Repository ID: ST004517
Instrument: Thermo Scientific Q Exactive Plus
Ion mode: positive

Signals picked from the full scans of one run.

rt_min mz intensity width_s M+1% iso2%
11.42 694.402 7.8e5 7 106 -
11.42 643.361 7.4e5 4 - -
11.42 500.304 7.0e5 3 - -
11.42 499.803 6.6e5 4 - -
11.42 385.091 6.4e5 3 - -
11.44 566.093 2.3e6 6 - -
11.44 565.842 1.8e6 6 74 -
11.44 510.809 1.2e6 3 56 -
11.44 635.700 1.1e6 7 90 -
11.44 549.066 1.0e6 6 - -
11.44 748.779 9.3e5 4 75 -
11.44 511.060 8.8e5 4 - -
11.44 548.815 8.2e5 6 - -
11.44 566.594 7.6e5 3 - -
11.44 553.072 6.9e5 6 - -
11.45 510.342 3.7e6 3 - -
11.45 577.099 2.2e6 6 - -
11.45 588.106 2.1e6 6 36 -
11.45 576.848 1.8e6 6 77 -
11.45 522.066 1.4e6 3 - -
11.45 521.816 1.2e6 4 64 -
11.45 665.051 9.1e5 7 23 -
11.45 650.375 9.0e5 7 105 -
11.45 560.073 8.0e5 6 - -
11.45 564.329 6.9e5 5 - -
11.45 709.077 6.7e5 6 133 -
11.45 763.119 6.7e5 3 128 -
11.45 564.079 6.5e5 6 - -
11.45 583.599 6.3e5 6 - -
11.45 559.822 6.1e5 6 - -
11.45 509.297 5.3e5 3 - -
11.45 513.302 5.1e5 4 - -
11.45 723.753 5.0e5 6 121 -
11.46 599.112 2.4e6 6 36 -
11.46 598.861 2.3e6 6 71 -
11.46 587.855 1.8e6 6 71 -
11.46 533.073 1.5e6 4 33 -
11.46 532.822 1.4e6 4 81 -
11.46 586.342 9.2e5 6 - -
11.46 579.593 8.5e5 5 - -
11.46 586.092 8.1e5 6 66 -
11.46 582.086 8.1e5 6 39 -
11.46 571.079 8.0e5 6 - -
11.46 570.828 7.9e5 5 72 -
11.46 594.856 7.7e5 5 - -
11.46 590.599 7.2e5 5 - -
11.46 575.085 7.2e5 5 71 -
11.46 583.849 7.1e5 6 52 -
11.46 590.348 7.0e5 6 71 -
11.46 581.834 6.8e5 5 - -
11.46 528.817 6.5e5 2 - -
11.46 687.388 6.5e5 6 - -
11.46 528.566 6.4e5 3 59 -
11.46 520.052 6.1e5 3 59 -
11.46 535.566 6.0e5 3 - -
11.46 520.303 6.0e5 6 - -
11.46 595.107 6.0e5 5 - -
11.46 531.059 5.9e5 3 72 -
11.46 539.572 5.9e5 3 71 -
11.46 539.823 5.9e5 6 52 -
11.46 516.047 5.8e5 6 - -
11.46 527.053 5.8e5 6 - -
11.46 777.795 5.8e5 4 111 -
11.46 524.560 5.5e5 5 - -
11.46 515.795 5.4e5 6 74 -
11.46 738.428 5.2e5 5 145 -
11.48 610.119 2.4e6 6 - -
11.48 555.086 2.0e6 6 - -
11.48 609.868 1.9e6 6 85 -
11.48 554.835 1.9e6 6 72 -
11.48 543.828 1.8e6 7 60 -
11.48 593.092 8.7e5 5 - -
11.48 531.310 7.5e5 2 - -
11.48 525.561 7.2e5 4 - -
11.48 542.316 7.2e5 6 - -
11.48 568.334 6.9e5 6 84 -
11.48 608.105 6.5e5 5 - -
11.48 610.620 6.4e5 5 - -
11.48 514.304 6.2e5 3 - -
11.48 546.322 6.1e5 6 59 -
11.48 550.829 6.0e5 6 - -
11.48 538.059 5.9e5 6 - -
11.48 542.066 5.9e5 3 - -
11.48 514.555 5.9e5 3 - -
11.48 597.098 5.9e5 5 93 -
11.48 601.354 5.8e5 10 - -
11.48 555.587 5.8e5 6 - -
11.48 612.612 5.7e5 6 - -
11.48 550.579 5.6e5 6 - -
11.48 537.808 5.5e5 6 83 -
11.48 544.581 5.4e5 6 - -
11.48 546.573 5.3e5 6 - -
11.48 605.611 5.1e5 6 103 -
11.49 621.125 2.0e6 6 - -
11.49 632.132 1.9e6 6 44 -
11.49 620.874 1.7e6 6 79 -
11.49 631.881 1.4e6 6 106 -
11.49 561.585 8.6e5 6 - -
11.49 536.316 8.6e5 5 60 -
11.49 536.568 8.5e5 4 - -
11.49 525.310 8.5e5 5 47 -
11.49 561.836 7.7e5 6 - -
11.49 627.875 7.4e5 4 50 -
11.49 621.627 7.4e5 5 - -
11.49 557.328 7.3e5 12 - -
11.49 553.322 7.1e5 6 - -
11.49 616.869 7.1e5 5 - -
11.49 557.580 6.8e5 6 - -
11.49 619.362 6.8e5 5 - -
11.49 614.854 6.7e5 4 76 -
11.49 604.099 6.3e5 5 - -
11.49 623.619 6.0e5 5 - -
11.49 615.105 6.0e5 4 41 -
11.49 608.355 5.9e5 5 - -
11.49 619.111 5.8e5 4 81 -
11.49 553.573 5.5e5 5 - -
11.49 634.625 5.4e5 5 - -
11.49 603.848 5.2e5 5 85 -
11.49 628.126 5.0e5 5 - -
11.50 654.145 2.0e6 5 43 -
11.50 643.138 2.0e6 5 - -
11.50 642.887 1.6e6 5 79 -
11.50 653.894 1.6e6 4 95 -
11.50 558.581 1.2e6 5 - -
11.50 547.574 9.6e5 4 - -
11.50 547.323 9.1e5 4 61 -
11.50 572.843 7.7e5 5 40 -
11.50 643.640 7.4e5 5 - -
11.50 626.112 7.0e5 4 - -
11.50 637.118 6.6e5 4 - -
11.50 638.882 6.6e5 5 - -
11.50 649.888 6.5e5 4 - -
11.50 575.336 6.4e5 6 45 -
11.50 579.341 5.6e5 6 80 -
11.50 630.369 5.4e5 5 - -
11.50 645.882 5.1e5 3 - -
11.50 645.631 5.0e5 4 - -
11.52 571.348 3.1e6 3 - -
11.52 391.284 2.7e6 4 25 -
11.52 508.181 2.2e6 3 - -
11.52 491.155 1.8e6 3 - -
11.52 676.158 1.6e6 4 42 -
11.52 513.137 1.5e6 4 - -
11.52 664.900 1.4e6 4 - -
11.52 665.151 1.3e6 4 58 -
11.52 675.907 1.2e6 3 93 -
11.52 569.337 1.1e6 6 66 -
11.52 416.247 1.0e6 6 24 -
11.52 569.587 9.7e5 6 - -
11.52 605.862 8.4e5 6 - -
11.52 440.322 7.8e5 9 25 -
11.52 558.330 7.1e5 7 76 -
11.52 594.604 7.0e5 5 - -
11.52 660.895 6.0e5 3 - -
11.52 593.329 5.9e5 5 - -
11.52 648.124 5.5e5 3 - -
11.52 641.375 5.1e5 3 - -
11.52 652.381 5.0e5 3 - -
11.52 671.901 5.0e5 3 - -
11.53 379.296 2.6e6 4 - -
11.53 687.164 1.3e6 4 - -
11.53 698.171 1.2e6 2 - -
11.53 591.350 1.0e6 6 65 -
11.53 580.594 1.0e6 6 35 -
11.53 591.601 9.9e5 6 - -
11.53 571.150 9.0e5 4 - -
11.53 686.914 8.8e5 3 95 -
11.53 624.620 7.9e5 6 - -
11.53 646.633 7.8e5 5 - -
11.53 580.341 7.6e5 7 90 -
11.53 697.920 7.6e5 3 113 -
11.53 624.368 6.5e5 6 95 -
11.53 657.389 5.5e5 5 92 -
11.53 616.618 5.0e5 5 - -
11.54 466.316 1.8e6 2 - -
11.54 303.170 1.2e6 3 - -
11.54 602.607 1.1e6 5 - -
11.54 579.754 1.1e6 5 - -
11.54 588.560 9.9e5 4 - -
11.54 613.614 9.9e5 6 - -
11.54 588.760 9.8e5 4 - -
11.54 602.356 9.5e5 6 63 -
11.54 613.362 8.4e5 6 81 -
11.54 709.177 8.4e5 3 51 -
11.54 597.164 7.9e5 4 - -
11.54 579.955 7.6e5 5 - -
11.54 635.627 7.2e5 5 41 -
11.54 657.640 6.8e5 5 - -
11.54 579.554 6.4e5 5 - -
11.54 720.184 6.1e5 4 - -
11.54 635.377 6.1e5 6 84 -
11.54 709.429 5.8e5 3 - -
11.54 535.728 5.8e5 3 - -
11.54 719.933 5.7e5 3 - -
11.54 668.646 5.6e5 5 - -
11.54 598.350 5.5e5 5 - -
11.54 588.962 5.4e5 3 - -
11.54 690.910 5.4e5 3 - -
11.54 731.190 5.2e5 3 - -
11.54 668.395 5.1e5 4 - -
11.56 553.339 8.4e5 5 - -
11.56 570.949 8.4e5 5 - -
11.56 606.170 7.9e5 5 - -
11.56 544.533 7.5e5 5 - -
11.56 562.144 7.4e5 5 - -
11.56 606.371 7.4e5 6 - -
11.56 597.566 7.3e5 4 - -
11.56 553.539 6.4e5 4 - -
11.56 553.138 6.3e5 5 - -
11.56 562.346 5.9e5 4 - -
11.56 570.748 5.9e5 5 - -
11.56 679.653 5.3e5 4 - -
11.56 614.775 5.2e5 4 - -
11.57 614.976 8.1e5 4 - -
11.57 632.586 6.8e5 4 - -
11.57 623.781 6.2e5 4 - -
11.57 623.981 6.2e5 4 - -
11.57 561.943 5.4e5 4 - -
11.57 605.969 5.3e5 5 - -
11.57 649.996 5.2e5 3 - -
11.57 641.592 5.2e5 3 - -
11.58 552.208 1.8e6 3 - -
11.58 557.163 1.3e6 3 - -
11.58 408.311 1.2e6 2 - -
11.58 535.181 6.7e5 3 - -
11.58 615.176 6.2e5 4 - -
11.58 650.196 6.1e5 3 - -
11.58 641.392 5.9e5 3 - -
11.58 667.807 5.4e5 2 - -
11.58 668.007 5.1e5 4 - -
11.60 271.227 6.2e5 3 - -
11.60 253.217 5.7e5 4 - -
11.61 237.076 2.1e6 4 - -
11.61 193.050 6.3e5 5 - -
11.62 345.061 7.6e5 3 - -
11.64 596.235 1.3e6 3 32 -
11.64 601.190 6.7e5 4 - -
11.64 288.160 6.2e5 3 - -
11.65 426.322 1.9e6 3 - -
11.65 260.259 1.0e6 4 - -
11.66 309.134 1.5e6 3 - -
11.68 221.139 1.2e6 2 - -
11.68 265.165 1.1e6 2 - -
11.68 133.086 8.2e5 3 - -
11.68 243.152 8.2e5 5 - -
11.68 640.261 7.4e5 4 30 -
11.68 177.113 7.1e5 3 - -
11.68 309.192 6.8e5 2 - -
11.68 89.060 6.3e5 5 - -
11.69 371.259 1.6e6 3 26 -
11.69 389.269 9.9e5 3 - -
11.69 407.280 7.3e5 3 - -
11.69 353.248 6.8e5 3 - -
11.70 412.306 8.5e5 2 - -
11.70 359.259 8.4e5 5 - -
11.70 416.247 7.2e5 3 22 -
11.70 341.248 6.0e5 3 - -
11.71 684.287 1.9e6 3 34 -
11.71 629.391 5.9e5 4 - -
11.73 355.264 4.3e6 3 24 -
11.73 373.274 3.4e6 3 26 -
11.73 728.313 2.3e6 3 39 -
11.73 480.332 1.1e6 2 - -
11.75 772.339 1.8e6 3 41 -
11.77 816.365 1.7e6 4 42 -
11.78 353.248 4.3e6 4 24 -
11.78 371.259 1.8e6 4 29 -
11.78 344.190 6.0e5 3 - -
11.79 860.392 1.5e6 4 45 -
11.80 904.418 1.1e6 3 51 -
11.80 417.200 7.6e5 3 - -
11.82 480.333 1.7e6 3 30 -
11.82 830.578 1.3e6 2 51 -
11.82 948.444 1.2e6 3 48 -
11.82 439.213 1.1e6 2 - -
11.82 521.359 1.0e6 3 - -
11.82 429.262 8.8e5 3 - -
11.82 835.533 7.4e5 2 52 -
11.82 507.343 5.9e5 3 - -
11.83 572.359 2.1e6 3 - -
11.83 461.226 1.4e6 3 - -
11.83 992.470 8.3e5 4 52 -
11.83 1036.497 7.7e5 2 - -
11.83 510.239 5.6e5 5 48 -
11.84 549.278 2.9e6 5 50 -
11.84 483.239 1.4e6 2 - -
11.84 540.765 8.5e5 5 59 -
11.84 532.252 8.2e5 5 58 -
11.86 593.305 3.7e6 4 62 -
11.86 571.291 3.6e6 5 60 -
11.86 615.318 3.6e6 4 53 -
11.86 412.291 2.0e6 6 22 -
11.86 505.252 1.5e6 3 76 -
11.86 364.194 1.3e6 2 - -
11.86 584.792 1.2e6 4 58 -
11.86 562.778 1.0e6 5 59 -
11.86 554.265 8.7e5 4 50 -
11.86 576.278 6.6e5 5 70 -
11.86 518.752 6.2e5 5 52 -
11.86 496.739 5.6e5 4 62 -
11.87 637.331 3.1e6 4 57 -
11.87 659.344 2.8e6 4 62 -
11.87 681.357 2.0e6 4 69 -
11.87 527.265 1.8e6 6 55 -
11.87 606.804 7.9e5 4 81 -
11.87 628.818 7.6e5 4 73 -
11.87 575.372 7.2e5 4 - -
11.87 650.830 7.0e5 4 62 -
11.87 598.291 6.7e5 4 77 -
11.87 395.264 6.4e5 8 - -
11.87 620.304 6.3e5 4 - -
11.87 442.210 6.3e5 4 - -
11.87 642.317 5.4e5 3 70 -
11.88 303.171 3.0e6 4 18 -
11.88 295.144 2.1e6 5 21 -
11.88 703.370 1.8e6 3 69 -
11.88 725.382 1.4e6 4 66 -
11.88 747.396 1.3e6 4 75 -
11.88 769.408 1.1e6 4 88 -
11.88 291.170 9.0e5 6 - -
11.88 672.844 6.2e5 4 - -
11.88 694.857 5.1e5 3 - -
11.88 512.242 5.1e5 3 - -
11.88 664.330 5.0e5 3 - -
11.90 318.301 4.7e6 3 - -
11.90 362.327 2.7e6 2 - -
11.90 791.421 8.2e5 4 92 -
11.90 600.294 7.7e5 6 57 -
11.90 813.434 7.4e5 4 97 -
11.90 578.281 7.4e5 5 69 -
11.90 644.320 7.4e5 7 55 -
11.90 835.448 7.1e5 3 85 -
11.90 556.268 6.6e5 5 59 -
11.90 534.255 6.6e5 4 65 -
11.90 857.460 5.9e5 3 - -
11.91 592.327 1.0e6 5 90 -
11.91 607.003 9.2e5 4 101 -
11.91 636.353 8.4e5 4 96 -
11.91 681.048 5.0e5 4 - -
11.92 500.379 3.0e6 9 26 -
11.92 483.353 1.1e6 6 - -
11.92 651.029 9.8e5 4 95 -
11.92 680.714 9.2e5 3 - -
11.92 621.678 8.6e5 4 93 -
11.92 577.653 8.0e5 6 110 -
11.92 647.376 7.6e5 9 - -
11.92 665.704 7.4e5 4 112 -
11.92 636.117 7.0e5 3 - -
11.92 562.977 7.0e5 6 119 -
11.92 601.330 6.7e5 3 - -
11.92 622.308 6.7e5 5 65 -
11.92 625.110 6.5e5 3 - -
11.92 518.951 6.1e5 3 91 -
11.92 624.859 5.9e5 3 115 -
11.92 614.354 5.9e5 4 - -
11.92 739.417 5.8e5 4 - -
11.92 724.407 5.7e5 4 - -
11.92 658.130 5.7e5 3 - -
11.92 709.730 5.5e5 3 - -
11.92 250.178 5.5e5 7 - -
11.92 695.055 5.4e5 6 129 -
11.92 647.123 5.4e5 3 - -
11.92 669.136 5.2e5 3 - -
11.92 657.877 5.2e5 3 90 -
11.92 680.143 5.1e5 3 - -
11.92 702.156 5.1e5 3 - -
11.93 603.097 5.9e5 6 - -
11.95 490.283 1.4e6 4 - -
11.96 641.014 1.5e6 5 - -
11.96 670.363 1.5e6 3 69 -
11.96 596.987 1.4e6 4 93 -
11.96 744.076 1.2e6 3 - -
11.96 559.322 1.1e6 4 - -
11.96 655.689 9.5e5 4 - -
11.96 632.457 9.5e5 3 - -
11.96 710.065 9.1e5 7 - -
11.96 639.612 6.2e5 5 - -
11.97 97.425 4.8e6 3 - -
11.97 626.672 2.7e6 4 - -
11.97 343.295 2.7e6 3 - -
11.97 450.239 2.0e6 4 - -
11.97 695.720 1.6e6 5 - -
11.97 679.394 1.5e6 6 - -
11.97 665.383 1.5e6 7 - -
11.97 705.650 1.1e6 4 - -
11.97 514.359 1.1e6 7 - -
11.97 691.402 1.0e6 6 - -
11.97 568.203 9.7e5 4 - -
11.97 604.987 8.4e5 8 - -
11.97 661.374 7.9e5 3 - -
11.97 99.014 7.2e5 9 - -
11.99 296.257 3.0e6 3 - -
12.00 355.263 9.5e5 3 - -
12.00 132.102 8.1e5 87 - -
12.00 392.288 6.4e5 8 - -
12.00 690.398 5.4e5 5 - -
12.03 389.268 1.1e6 8 - -
12.03 260.258 5.7e5 5 - -
12.04 338.217 1.4e6 5 - -
12.04 214.216 9.1e5 2 - -
